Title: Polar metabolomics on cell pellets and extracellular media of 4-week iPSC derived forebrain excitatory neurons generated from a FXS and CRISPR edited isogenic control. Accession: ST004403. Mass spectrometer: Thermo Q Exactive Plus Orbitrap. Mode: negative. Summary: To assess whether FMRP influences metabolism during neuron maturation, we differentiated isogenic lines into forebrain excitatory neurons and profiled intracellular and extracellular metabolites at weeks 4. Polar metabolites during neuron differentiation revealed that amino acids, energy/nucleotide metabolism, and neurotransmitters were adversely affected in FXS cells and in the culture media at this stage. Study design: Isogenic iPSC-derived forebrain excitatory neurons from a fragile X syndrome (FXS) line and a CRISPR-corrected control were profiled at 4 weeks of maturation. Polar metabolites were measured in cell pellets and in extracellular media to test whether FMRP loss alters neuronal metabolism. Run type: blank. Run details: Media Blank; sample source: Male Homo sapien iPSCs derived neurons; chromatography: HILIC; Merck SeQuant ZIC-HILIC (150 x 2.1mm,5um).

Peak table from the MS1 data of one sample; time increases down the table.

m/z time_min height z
176.082 0.08 5.2e5 -
162.030 0.08 4.8e5 -
205.073 0.08 4.7e5 -
97.003 0.08 4.5e5 -
177.041 0.08 3.8e5 -
137.071 0.08 3.6e5 -
141.030 0.08 3.5e5 -
119.048 0.08 3.3e5 -
153.030 0.08 3.2e5 -
201.089 0.08 3.2e5 -
149.054 0.08 3.0e5 -
207.088 0.08 3.0e5 -
213.078 0.08 3.0e5 -
92.013 0.08 3.0e5 -
155.045 0.08 2.8e5 -
85.003 0.08 2.5e5 -
175.098 0.08 2.3e5 -
189.089 0.08 2.2e5 -
153.066 0.08 2.2e5 -
149.071 0.08 2.1e5 -
164.057 0.08 2.1e5 -
178.073 0.08 2.1e5 -
182.056 0.08 2.0e5 -
120.032 0.08 1.9e5 -
139.014 0.08 1.9e5 -
168.077 0.08 1.9e5 -
199.098 0.08 1.8e5 -
176.065 0.08 1.8e5 -
84.044 0.08 1.7e5 -
96.032 0.08 1.7e5 -
186.041 0.08 1.6e5 -
204.052 0.08 1.5e5 -
121.029 0.11 4.0e5 -
146.046 0.11 2.9e5 -
106.036 0.11 2.9e5 -
145.059 0.11 2.1e5 -
176.093 0.11 2.0e5 -
197.058 0.11 2.0e5 -
192.041 0.11 1.8e5 -
106.016 0.11 1.5e5 -
